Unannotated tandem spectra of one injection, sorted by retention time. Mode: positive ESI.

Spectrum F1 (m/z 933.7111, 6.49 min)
strong (>30%): 343.224 355.218 373.229 635.460 636.464
medium (5-30%): 337.207 356.221 374.231 637.465 641.476

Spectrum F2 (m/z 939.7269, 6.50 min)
strong (>30%): 343.224
medium (5-30%): 344.227 641.475 642.480
weak (<5%): 345.231 355.217 356.219 636.461 637.461 643.483

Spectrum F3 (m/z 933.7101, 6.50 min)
strong (>30%): 343.224 355.217 373.228 635.458 636.462
medium (5-30%): 337.208 356.221 374.231 637.466 641.473

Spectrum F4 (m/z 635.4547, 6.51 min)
strong (>30%): 355.216 373.228 635.456
medium (5-30%): 321.245 337.104 337.208 338.113 356.219 374.236
weak (<5%): 338.213

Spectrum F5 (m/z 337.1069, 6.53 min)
strong (>30%): 337.105
medium (5-30%): 83.090 141.028 165.056 167.143 263.087 298.153 303.172 318.233 335.186

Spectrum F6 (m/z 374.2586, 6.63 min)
strong (>30%): 374.259
medium (5-30%): 112.029 131.003 149.013 243.146 245.227 263.241 264.241 337.206 338.208

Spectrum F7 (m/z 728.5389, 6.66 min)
strong (>30%): 374.260 377.268
medium (5-30%): 243.143 337.205 374.762 378.271 551.400 551.900
weak (<5%): 206.125 375.261

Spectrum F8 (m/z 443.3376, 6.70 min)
strong (>30%): 443.336
medium (5-30%): 377.268
weak (<5%): 82.056 90.979 109.098 206.090 383.145 400.895 441.286 441.348

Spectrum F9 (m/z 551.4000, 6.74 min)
strong (>30%): 374.260 374.764
medium (5-30%): 130.998 197.122 245.229 337.205 338.206 375.265
weak (<5%): 149.009 375.765

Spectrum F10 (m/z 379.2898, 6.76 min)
strong (>30%): 377.268
medium (5-30%): 379.289
weak (<5%): 80.946 189.034 270.922 327.101 333.165 335.193 369.197 377.323

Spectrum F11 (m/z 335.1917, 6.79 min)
strong (>30%): 87.047 140.160 153.075 221.182 279.095 304.106 309.164 316.123 333.109 333.147

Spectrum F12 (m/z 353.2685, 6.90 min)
strong (>30%): 353.269
medium (5-30%): 184.075 331.303 335.280 351.292
weak (<5%): 125.131 135.125 304.188 332.310 348.028

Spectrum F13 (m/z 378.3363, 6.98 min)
strong (>30%): 378.338
medium (5-30%): 97.011 99.986 131.070 219.214 225.183 311.180 343.188
weak (<5%): 195.123 353.200

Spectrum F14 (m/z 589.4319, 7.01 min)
strong (>30%): 589.434
medium (5-30%): 261.110 328.296 344.170 360.444 505.011
weak (<5%): 304.196 425.211 444.379 568.268

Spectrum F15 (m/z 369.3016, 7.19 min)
strong (>30%): 369.299
medium (5-30%): 86.097 117.094 130.070 149.133 299.166 324.335 325.209
weak (<5%): 83.084 159.115

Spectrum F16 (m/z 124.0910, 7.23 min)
strong (>30%): 124.088
medium (5-30%): 108.058
weak (<5%): 113.962 116.975

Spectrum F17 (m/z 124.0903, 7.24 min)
strong (>30%): 124.087
medium (5-30%): 112.044
weak (<5%): 83.062 106.039

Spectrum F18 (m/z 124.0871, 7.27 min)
strong (>30%): 124.088
medium (5-30%): 123.094 123.964
weak (<5%): 123.116

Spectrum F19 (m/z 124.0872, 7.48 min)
strong (>30%): 124.087
medium (5-30%): 123.094
weak (<5%): 123.068 124.041

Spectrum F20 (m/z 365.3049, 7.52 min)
strong (>30%): 365.305
medium (5-30%): 355.201 363.291
weak (<5%): 90.975 139.075 184.075 215.103 223.099 226.150 323.026

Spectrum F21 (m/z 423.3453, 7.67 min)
strong (>30%): 423.347
medium (5-30%): 132.083 143.087 178.016 221.060 301.153 321.299 406.434 421.145 421.305

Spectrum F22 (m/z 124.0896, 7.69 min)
strong (>30%): 124.087
weak (<5%): 83.058

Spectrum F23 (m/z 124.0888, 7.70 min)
strong (>30%): 124.087
weak (<5%): 116.971

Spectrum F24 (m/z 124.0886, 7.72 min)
strong (>30%): 124.087
weak (<5%): 84.061 116.973

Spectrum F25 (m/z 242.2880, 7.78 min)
strong (>30%): 147.117 177.133 184.891

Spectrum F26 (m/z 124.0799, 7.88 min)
strong (>30%): 83.060

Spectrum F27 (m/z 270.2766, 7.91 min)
strong (>30%): 270.280
medium (5-30%): 100.040 212.102 225.220 230.139 254.848

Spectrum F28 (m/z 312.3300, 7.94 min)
strong (>30%): 312.325
medium (5-30%): 88.075 149.056 153.089 184.869 222.798 224.005 237.114 269.304 287.103

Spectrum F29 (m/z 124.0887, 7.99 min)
strong (>30%): 124.087
medium (5-30%): 83.059
weak (<5%): 107.060 115.961

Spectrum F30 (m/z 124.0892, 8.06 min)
strong (>30%): 124.086
weak (<5%): 83.059 115.969 116.972

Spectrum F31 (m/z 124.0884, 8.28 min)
strong (>30%): 124.087
weak (<5%): 83.060 84.085 115.965 116.974 117.979

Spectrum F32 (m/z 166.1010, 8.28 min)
strong (>30%): 124.087
medium (5-30%): 83.060 121.082 124.062 125.095 127.046 149.068
weak (<5%): 110.078

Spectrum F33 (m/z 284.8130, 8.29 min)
strong (>30%): 84.078 216.925 227.199 241.106 256.891 261.905 262.875 280.902 283.118 284.816

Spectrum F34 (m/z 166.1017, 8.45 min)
strong (>30%): 124.086 148.084
medium (5-30%): 81.041 84.043 84.059 106.902 125.081 138.084 142.965 150.108

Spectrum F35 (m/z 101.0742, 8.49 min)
strong (>30%): 83.087 98.007

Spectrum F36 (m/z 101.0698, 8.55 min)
strong (>30%): 101.072
medium (5-30%): 99.006
weak (<5%): 83.080 98.007

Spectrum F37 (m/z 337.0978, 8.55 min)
strong (>30%): 101.058 111.117 163.075 169.030 185.145 198.861 254.287 317.023 335.182 335.215

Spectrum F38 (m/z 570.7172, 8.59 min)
strong (>30%): 570.719
medium (5-30%): 117.089 169.038 244.172 291.214 568.367 568.568
weak (<5%): 156.080 526.749 565.819

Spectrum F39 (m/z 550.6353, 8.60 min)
strong (>30%): 550.628
medium (5-30%): 298.345
weak (<5%): 97.068 100.074 117.095 184.885 233.188 284.812 547.388 547.498

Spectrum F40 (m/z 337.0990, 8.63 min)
strong (>30%): 165.090 169.036 179.000 184.889 192.061 199.129 203.018 212.128 236.867 335.175

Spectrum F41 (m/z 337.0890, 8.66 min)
strong (>30%): 99.122 119.063 123.112 152.010 160.925 169.035 221.126 277.132 299.293 335.253

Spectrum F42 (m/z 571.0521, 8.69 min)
strong (>30%): 571.054
medium (5-30%): 87.047 117.093 186.126 200.952 215.142 233.172 300.302 568.560 569.434

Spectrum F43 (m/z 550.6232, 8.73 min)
strong (>30%): 550.630
medium (5-30%): 298.352
weak (<5%): 157.022 185.888 233.168 281.842 282.815 352.813 356.716 548.622

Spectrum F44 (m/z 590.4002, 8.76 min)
strong (>30%): 587.551 588.554 590.402
medium (5-30%): 175.132 186.126 236.242 576.565 587.462 588.387
weak (<5%): 264.267

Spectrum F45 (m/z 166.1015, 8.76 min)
strong (>30%): 124.087
medium (5-30%): 80.942 83.059 107.059 108.065 120.081 123.907 124.062 125.065 148.094

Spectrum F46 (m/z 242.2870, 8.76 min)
strong (>30%): 242.284
medium (5-30%): 99.118 184.889 198.028 201.972 219.969 238.887
weak (<5%): 162.909 166.997 178.959

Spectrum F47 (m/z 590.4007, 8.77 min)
strong (>30%): 587.546 588.552 590.398
medium (5-30%): 117.091 186.122 236.237 264.268 267.176 576.578
weak (<5%): 588.385

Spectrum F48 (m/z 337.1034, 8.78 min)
strong (>30%): 337.102
medium (5-30%): 107.089 169.031 173.997 174.990 335.185
weak (<5%): 111.117 201.054 279.190 295.816

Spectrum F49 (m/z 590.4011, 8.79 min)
strong (>30%): 587.549 588.551 590.401
medium (5-30%): 186.124 576.574
weak (<5%): 117.089 215.144 264.262 267.173 588.477

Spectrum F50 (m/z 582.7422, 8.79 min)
strong (>30%): 81.031 117.090 125.132 157.121 175.129 184.885 186.126 233.175 302.209 518.391

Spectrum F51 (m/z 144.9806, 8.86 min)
strong (>30%): 121.967
medium (5-30%): 131.960 144.984
weak (<5%): 102.957 104.048 122.968 123.961 133.959

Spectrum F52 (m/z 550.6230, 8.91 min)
strong (>30%): 298.346
medium (5-30%): 151.143 158.964 187.149 210.048 226.953 245.069 299.344 312.888 367.178

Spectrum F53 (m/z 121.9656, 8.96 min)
strong (>30%): 121.966
medium (5-30%): 82.940 95.058

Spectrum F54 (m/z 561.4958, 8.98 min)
strong (>30%): 281.293 282.278 310.311 559.510 561.489
medium (5-30%): 226.951 264.280 299.304 327.337 559.361

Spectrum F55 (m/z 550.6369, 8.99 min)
strong (>30%): 296.335 298.351
medium (5-30%): 90.979 107.970 144.942 167.146 184.881 368.015 384.741 498.169

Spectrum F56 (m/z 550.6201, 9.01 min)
strong (>30%): 298.348
medium (5-30%): 169.041 190.914 262.264 269.142 297.332 299.354 384.756 497.727 510.720

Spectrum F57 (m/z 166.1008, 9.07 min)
strong (>30%): 124.087 166.099
medium (5-30%): 81.039 84.047 120.078 122.074 125.073 125.088
weak (<5%): 121.085 124.041

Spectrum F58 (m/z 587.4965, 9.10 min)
strong (>30%): 585.491 587.505
medium (5-30%): 185.122 190.902 226.952 284.815 352.801 352.908 353.792 420.907

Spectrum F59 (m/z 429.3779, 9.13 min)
strong (>30%): 90.978 165.091 190.902 226.954 427.304 429.372
medium (5-30%): 149.095 163.112 175.112 427.350

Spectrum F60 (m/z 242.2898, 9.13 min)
strong (>30%): 90.978 105.007 184.891 199.011
medium (5-30%): 107.971 172.974

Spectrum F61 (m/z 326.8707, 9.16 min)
strong (>30%): 90.977 158.960
medium (5-30%): 158.938 186.897 187.116 208.913 238.884 256.889 261.903 281.894

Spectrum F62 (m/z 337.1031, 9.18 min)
strong (>30%): 337.103
medium (5-30%): 145.074 169.035 200.873 255.151 320.244 329.964 331.405
weak (<5%): 202.896 335.222

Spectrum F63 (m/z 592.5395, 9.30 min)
strong (>30%): 311.294 589.507
medium (5-30%): 83.083 247.242 258.888 265.251 310.309 312.300 590.407 590.507

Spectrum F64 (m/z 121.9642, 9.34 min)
strong (>30%): 121.966 122.071 122.093
medium (5-30%): 122.014

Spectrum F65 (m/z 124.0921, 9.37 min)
strong (>30%): 83.060
medium (5-30%): 81.971 107.059

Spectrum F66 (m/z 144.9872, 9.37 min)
strong (>30%): 121.966
medium (5-30%): 122.970 131.962
weak (<5%): 123.957 135.965

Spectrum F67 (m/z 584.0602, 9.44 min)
strong (>30%): 237.861 265.251 283.260 311.293 555.548 582.368 584.057
medium (5-30%): 226.883 284.266 574.518

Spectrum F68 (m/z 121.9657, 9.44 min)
strong (>30%): 121.966
weak (<5%): 83.058

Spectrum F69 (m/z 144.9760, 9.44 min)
strong (>30%): 121.966
medium (5-30%): 123.964 131.962
weak (<5%): 75.944 85.041 99.043 104.046 122.016 122.970

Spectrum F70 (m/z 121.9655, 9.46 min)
strong (>30%): 121.965
medium (5-30%): 80.941 103.954

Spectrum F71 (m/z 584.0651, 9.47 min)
strong (>30%): 123.108 165.093 168.028 271.255 283.267 322.185 397.236 523.304 581.277 582.371

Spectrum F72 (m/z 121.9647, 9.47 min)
strong (>30%): 121.966
medium (5-30%): 78.951 105.071

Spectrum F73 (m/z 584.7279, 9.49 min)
strong (>30%): 80.946 155.147 197.033 324.323 511.244 536.397 581.399 582.367 582.885 584.729

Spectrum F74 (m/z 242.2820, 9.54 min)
strong (>30%): 242.285
medium (5-30%): 107.967 123.079 184.982 228.879
weak (<5%): 162.128 174.066 175.004 202.107 226.136

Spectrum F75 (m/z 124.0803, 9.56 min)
strong (>30%): 84.047 84.088 96.133 107.061

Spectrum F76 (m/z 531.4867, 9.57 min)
strong (>30%): 531.486
medium (5-30%): 90.977 226.950
weak (<5%): 158.963 190.022 245.042 293.158 330.976 482.873 529.423

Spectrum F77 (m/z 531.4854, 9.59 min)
strong (>30%): 531.486
medium (5-30%): 226.951
weak (<5%): 90.975 132.990 158.965 218.915 362.921 404.011 516.380 529.452

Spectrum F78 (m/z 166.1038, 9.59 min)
strong (>30%): 124.087
medium (5-30%): 107.061 119.977 125.078
weak (<5%): 126.090 148.087

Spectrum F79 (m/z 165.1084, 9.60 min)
strong (>30%): 124.086 165.109
medium (5-30%): 106.067 124.054 125.080 125.108 130.964 139.103 148.086 149.086

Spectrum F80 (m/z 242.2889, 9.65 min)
strong (>30%): 242.285
medium (5-30%): 90.976 107.972 139.085 151.144 158.959 179.983
weak (<5%): 85.093 115.976 195.978

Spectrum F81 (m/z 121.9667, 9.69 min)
strong (>30%): 121.965
medium (5-30%): 83.053 95.062 96.081 113.046

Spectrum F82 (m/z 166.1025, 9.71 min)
strong (>30%): 124.086
medium (5-30%): 83.060 84.047 123.095 123.925 125.068 125.087 129.975 148.090 149.082

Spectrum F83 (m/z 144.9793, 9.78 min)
strong (>30%): 121.966
medium (5-30%): 131.962 144.982
weak (<5%): 105.016 118.967 121.927 122.970 123.962

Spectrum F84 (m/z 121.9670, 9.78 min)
strong (>30%): 121.966
medium (5-30%): 122.072 122.096
weak (<5%): 122.249

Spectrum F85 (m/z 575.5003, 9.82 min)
strong (>30%): 575.500
medium (5-30%): 90.980 200.957 333.279 336.935 336.994 442.986 508.992 573.361 573.489

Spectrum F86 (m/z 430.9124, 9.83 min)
strong (>30%): 90.976 226.951
medium (5-30%): 149.135 158.964 198.948 227.959 428.300 429.291 429.322 429.375

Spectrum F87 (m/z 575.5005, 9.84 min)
strong (>30%): 575.500
medium (5-30%): 195.973 200.952 226.947 270.981 336.927 341.163 573.362 573.461 573.606

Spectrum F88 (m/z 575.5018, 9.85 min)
strong (>30%): 575.499
medium (5-30%): 259.938 268.953 333.282 573.368
weak (<5%): 80.948 331.982 336.921 375.253 510.291

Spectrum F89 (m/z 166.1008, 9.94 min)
strong (>30%): 124.087 166.098
weak (<5%): 84.046 106.009 107.060 111.049 125.075 148.085 149.071 150.066

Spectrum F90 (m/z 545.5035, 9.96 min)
strong (>30%): 148.013 216.918 298.352 545.508
medium (5-30%): 81.032 238.906 263.954 266.995 272.024 384.900

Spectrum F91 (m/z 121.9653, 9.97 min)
strong (>30%): 121.967
medium (5-30%): 104.052 109.084

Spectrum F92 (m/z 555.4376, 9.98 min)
strong (>30%): 273.178 327.228 552.634 555.435
medium (5-30%): 216.923 328.231 551.644 553.345 553.652 553.836

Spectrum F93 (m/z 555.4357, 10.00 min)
strong (>30%): 327.224 555.434
medium (5-30%): 90.977 216.923 226.952 273.182 552.641 553.357 553.644 553.863

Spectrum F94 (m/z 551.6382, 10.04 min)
strong (>30%): 298.347 551.631
medium (5-30%): 299.356
weak (<5%): 140.969 232.091 265.255 368.780 403.828 491.182 508.397

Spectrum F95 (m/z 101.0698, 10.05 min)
strong (>30%): 101.070
medium (5-30%): 83.084

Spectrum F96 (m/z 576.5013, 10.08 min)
strong (>30%): 141.887 226.947 233.181 311.299 320.863 325.217 359.201 362.006 509.980 573.358

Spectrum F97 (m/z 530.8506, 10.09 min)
strong (>30%): 90.977 226.952
medium (5-30%): 80.940 158.926 158.964 184.905 227.958 241.043 362.916 416.956

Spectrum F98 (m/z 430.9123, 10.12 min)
strong (>30%): 158.965 226.949
medium (5-30%): 90.977 126.977 235.960 294.943 428.308 428.390 429.275 429.313

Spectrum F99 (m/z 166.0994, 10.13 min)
strong (>30%): 124.087 166.098
medium (5-30%): 83.062
weak (<5%): 107.062 120.083 125.087 126.075 126.125 149.071 151.008

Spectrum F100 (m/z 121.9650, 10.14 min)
strong (>30%): 121.966 122.095

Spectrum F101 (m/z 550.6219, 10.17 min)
strong (>30%): 550.629
medium (5-30%): 298.347
weak (<5%): 87.977 107.126 158.964 295.899 299.355 362.944 503.050 548.616

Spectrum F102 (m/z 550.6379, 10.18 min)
strong (>30%): 298.347
medium (5-30%): 90.977 216.928 226.949 243.942 345.238 347.978 382.997 415.268 519.311

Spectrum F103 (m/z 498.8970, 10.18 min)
strong (>30%): 226.951
medium (5-30%): 90.975 158.966 187.924 227.951 361.231 362.927 430.918 431.068 453.251

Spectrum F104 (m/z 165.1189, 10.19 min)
strong (>30%): 107.059 124.087
medium (5-30%): 113.985 122.082 124.038 124.108 125.075 136.100 138.939 148.090

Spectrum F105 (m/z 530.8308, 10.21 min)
strong (>30%): 90.977 158.965 226.952
medium (5-30%): 101.073 195.968 212.033 227.957 263.956 327.004 362.930

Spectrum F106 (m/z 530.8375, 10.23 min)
strong (>30%): 226.953
medium (5-30%): 90.977 158.964 464.957 491.092 529.279
weak (<5%): 125.022 195.968 205.044 396.006

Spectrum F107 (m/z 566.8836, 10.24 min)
strong (>30%): 226.953 362.929 430.908
medium (5-30%): 126.045 158.963 188.061 294.946 394.241 395.983 480.857

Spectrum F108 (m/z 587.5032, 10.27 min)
strong (>30%): 585.488 587.502
medium (5-30%): 90.978 218.922 226.950 263.959 388.975 450.103 452.016 520.331

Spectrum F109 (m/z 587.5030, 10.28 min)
strong (>30%): 587.503
medium (5-30%): 81.033 226.953 251.010 352.908 450.953 470.180 519.258 555.602 585.478

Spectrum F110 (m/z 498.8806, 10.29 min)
strong (>30%): 226.952
medium (5-30%): 90.977 158.963 227.947 294.914 362.923 365.041 369.190 428.966 457.242

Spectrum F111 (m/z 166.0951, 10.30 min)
strong (>30%): 124.086 166.097
medium (5-30%): 125.079
weak (<5%): 104.988 120.079 148.089 150.065 164.142

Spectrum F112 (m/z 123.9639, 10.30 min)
strong (>30%): 83.060 123.965

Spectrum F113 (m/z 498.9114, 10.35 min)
strong (>30%): 226.952
medium (5-30%): 90.976 158.963 197.081 227.946 228.958 362.925 430.922 457.281 496.827

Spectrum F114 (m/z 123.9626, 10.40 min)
strong (>30%): 83.058 123.965
medium (5-30%): 84.043

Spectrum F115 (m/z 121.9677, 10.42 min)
strong (>30%): 121.965
medium (5-30%): 104.949

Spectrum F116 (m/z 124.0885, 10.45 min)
strong (>30%): 124.087
weak (<5%): 83.058 107.062 107.115

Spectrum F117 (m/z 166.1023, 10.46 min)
strong (>30%): 124.087
medium (5-30%): 84.046
weak (<5%): 117.003 123.088 125.076 126.062 148.088

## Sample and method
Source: Homo sapiens
Instrument: impact
Run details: extract: ethanol-water (9:1); method: C18 reverse phase, ESI positive, Maxis Impact HD; material: feces; clinical group: healthy; time: day 24
Data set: Malawi Legume Study
Accession: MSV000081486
